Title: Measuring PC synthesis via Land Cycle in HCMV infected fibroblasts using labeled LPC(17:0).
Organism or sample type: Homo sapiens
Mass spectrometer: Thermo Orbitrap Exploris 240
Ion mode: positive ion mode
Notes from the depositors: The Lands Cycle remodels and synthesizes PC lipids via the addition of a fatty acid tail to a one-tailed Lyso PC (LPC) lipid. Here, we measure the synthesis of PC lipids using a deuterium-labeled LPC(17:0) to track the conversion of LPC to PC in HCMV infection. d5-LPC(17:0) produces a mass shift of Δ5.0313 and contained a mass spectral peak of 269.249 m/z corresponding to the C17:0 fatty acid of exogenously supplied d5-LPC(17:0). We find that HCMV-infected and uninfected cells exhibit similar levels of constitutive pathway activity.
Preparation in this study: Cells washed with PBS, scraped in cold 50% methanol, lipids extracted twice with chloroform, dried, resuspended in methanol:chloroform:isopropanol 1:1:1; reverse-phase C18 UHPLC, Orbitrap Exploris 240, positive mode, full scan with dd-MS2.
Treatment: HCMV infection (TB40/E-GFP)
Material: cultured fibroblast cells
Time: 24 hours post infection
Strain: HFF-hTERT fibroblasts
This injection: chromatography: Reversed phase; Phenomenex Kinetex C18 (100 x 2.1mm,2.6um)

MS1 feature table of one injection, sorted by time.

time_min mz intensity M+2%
13.45 935.8832 2.2e5 -
13.46 939.8351 8.0e4 -
13.48 934.8798 3.1e5 -
13.48 1019.9772 1.7e5 -
13.48 936.8886 8.6e4 -
13.50 743.6677 7.5e4 -
13.52 738.7127 7.6e4 -
13.53 369.3516 1.7e5 -
13.53 822.8060 8.2e4 -
13.54 860.8220 7.7e5 19
13.54 960.8950 6.0e5 30
13.54 781.6834 5.1e5 22
13.54 1044.9891 3.5e5 27
13.54 846.8063 1.8e5 28
13.54 965.8506 1.3e5 -
13.54 803.7392 8.9e4 -
13.54 818.7754 8.7e4 -
13.54 804.7423 7.6e4 -
13.54 819.7783 7.6e4 -
13.54 797.6569 7.3e4 -
13.55 1030.9750 9.3e4 -
13.60 986.9106 4.4e5 -
13.61 1071.0051 1.9e5 37
13.61 991.8661 7.0e4 -
13.61 467.2210 5.7e4 -
13.62 896.8433 6.0e4 -
13.66 1401.2081 1.3e5 92
13.66 876.9105 9.1e4 -
13.66 948.8958 9.0e4 -
13.66 1485.3036 7.0e4 -
13.66 775.7902 6.7e4 -
13.66 976.9635 5.8e4 -
13.67 922.8575 2.3e5 -
13.67 1006.9520 1.8e5 -
13.67 927.8141 7.8e4 -
13.70 810.8058 9.1e4 -
13.70 731.6678 9.1e4 -
13.73 974.9116 6.5e4 -
13.74 794.7748 1.9e5 22
13.74 773.6573 1.2e5 19
13.74 780.7458 8.9e4 -
13.74 1492.3798 7.0e4 73
13.76 822.8063 2.8e5 19
13.76 948.8727 2.8e5 32
13.76 1032.9670 1.5e5 27
13.76 808.7900 8.7e4 -
13.76 953.8300 6.5e4 -
13.76 1012.9271 5.8e4 -
13.80 936.8957 1.3e5 20
13.82 778.7438 4.9e5 -
13.82 862.8375 4.3e5 22
13.82 783.6992 3.0e5 19
13.82 1020.9905 9.2e4 -
13.83 963.9142 2.3e5 -
13.83 848.8216 8.8e4 -
13.83 967.8662 7.8e4 -
13.86 1047.0052 2.0e5 32
13.87 962.9106 2.6e5 -
13.87 854.7746 8.5e4 -
13.87 938.8680 6.9e4 -
13.92 988.9260 3.5e5 31
13.92 1073.0209 2.5e5 27
13.92 993.8823 8.9e4 32
13.92 1202.8347 6.8e4 -
13.92 1059.0050 6.0e4 -
13.95 850.8372 1.9e5 20
13.95 1099.0368 1.0e5 26
13.95 1429.2406 7.2e4 -
13.95 888.8537 6.8e4 -
13.96 766.7440 1.3e5 -
13.96 771.6996 1.3e5 -
13.96 1014.9420 1.1e5 33
13.96 804.7595 5.9e4 -
14.02 825.8034 7.4e4 -
14.03 803.8215 8.6e4 -
14.03 820.8486 6.8e4 -
14.03 1431.2532 6.1e4 -
14.04 904.9421 1.8e5 24
14.07 1240.3441 6.5e4 -
14.08 950.8892 1.1e5 -
14.08 1034.9832 6.6e4 -
14.13 759.6991 2.9e5 21
14.13 754.7432 1.8e5 17
14.15 838.8375 3.2e5 18
14.16 369.3516 6.0e5 -
14.16 850.8374 1.9e5 28
14.16 964.9266 1.0e5 -
14.16 801.6886 8.4e4 -
14.16 1049.0205 6.9e4 -
14.17 822.8063 1.3e5 -
14.17 807.7706 1.1e5 -
14.21 990.9419 1.7e5 -
14.21 1075.0364 1.2e5 35
14.21 1277.3544 6.4e4 -
14.28 1016.9576 8.7e4 -
14.28 1101.0523 6.0e4 -
14.28 882.8066 5.9e4 -
14.32 1314.8638 5.9e4 -
14.33 878.8686 6.5e4 -
14.41 932.9732 6.8e4 -
14.51 1286.0085 5.7e4 -
14.52 1281.0522 1.8e5 44
14.52 1365.1461 1.1e5 61
14.54 369.3517 2.1e5 -
14.54 852.8533 6.2e4 -
14.55 866.8690 2.4e5 27
14.55 787.7304 2.2e5 19
14.55 808.7906 1.6e5 24
14.55 782.7740 1.5e5 -
14.55 1388.3813 6.1e4 -
14.56 892.8841 1.8e5 23
14.58 813.7460 1.2e5 -
14.68 907.2606 6.7e4 -
14.77 1263.1868 8.1e4 42
14.89 546.3596 6.8e4 -
14.95 920.9154 6.9e4 -
14.96 836.8219 6.8e4 -
15.15 1611.9360 7.0e4 -
15.20 1331.2505 1.6e5 61
15.28 946.8780 5.8e4 -
15.40 559.4937 5.8e4 -
15.50 223.0637 6.7e4 -
15.59 1400.3157 1.2e5 -
15.60 1399.3118 7.9e4 -
15.64 660.6143 7.6e4 -
16.02 441.2975 9.0e4 -
16.26 658.4103 6.2e4 -
16.35 962.9076 8.4e4 -
16.36 531.2717 1.5e5 -
16.36 713.6484 8.3e4 -
16.41 465.2677 5.7e4 -
16.55 420.3192 9.7e4 -
16.76 497.3816 1.3e5 -
16.77 479.3925 2.4e5 -
16.77 563.4132 9.7e4 -
16.77 405.2102 9.0e4 -
16.77 506.4203 8.8e4 -
16.77 613.5151 6.4e4 -
16.77 415.2116 5.9e4 -
16.78 471.2141 2.1e5 -
16.78 467.2620 8.8e4 -
16.78 212.2009 8.3e4 -
16.78 532.3632 8.0e4 -
16.79 410.1656 5.7e4 -
16.98 419.2432 1.4e5 -
16.98 678.3637 6.3e4 -
17.14 485.2727 1.8e5 -
17.14 648.5255 6.9e4 -
17.17 520.3632 5.4e5 7
17.17 982.8786 2.6e5 -
17.17 700.6353 1.6e5 -
17.17 572.4884 1.5e5 -
17.17 961.8982 1.4e5 -
17.17 488.3370 1.1e5 -
17.17 932.8638 9.7e4 -
17.17 472.2174 7.9e4 -
17.17 935.8823 6.7e4 -
17.17 838.7858 6.1e4 -
17.18 516.3319 1.0e5 -
17.18 751.5622 7.3e4 -
17.19 644.5733 2.1e5 -
17.19 528.4107 1.8e5 -
17.19 755.6954 1.7e5 -
17.19 740.6763 1.1e5 -
17.19 810.7544 9.1e4 -
17.20 464.3733 1.3e5 -
17.20 658.4103 6.5e4 -
17.22 610.4102 1.4e5 -
17.23 454.3971 5.9e4 -
17.27 484.3844 1.7e5 -
17.28 424.2175 1.5e5 -
17.29 662.6081 7.7e4 -
17.29 380.3524 6.6e4 -
17.30 568.3632 4.7e5 -
17.30 503.3561 1.6e5 -
17.30 611.4136 6.9e4 -
17.31 562.4103 2.8e5 -
17.31 398.3629 2.7e5 -
17.31 657.5856 1.7e5 -
17.31 521.4393 1.0e5 -
17.31 517.2196 7.7e4 -
17.31 573.4918 6.4e4 -
17.31 573.4401 6.2e4 -
17.31 335.2792 6.1e4 -
17.37 443.2986 6.4e4 -
17.43 574.3163 6.3e4 -
17.48 484.2690 4.7e5 -
17.52 526.2023 7.5e4 -
17.54 353.2663 6.9e4 -
17.59 478.3163 6.1e5 -
17.59 726.3696 6.1e4 -
17.71 436.2694 7.6e5 -
17.72 412.1886 5.8e4 -
17.78 499.1833 6.4e4 -
17.79 404.2068 3.0e5 -
17.79 488.3007 1.6e5 -
17.79 399.3665 8.6e4 -
17.85 460.3057 2.9e5 -
17.89 457.1364 1.1e5 -
17.90 484.1554 1.7e5 -
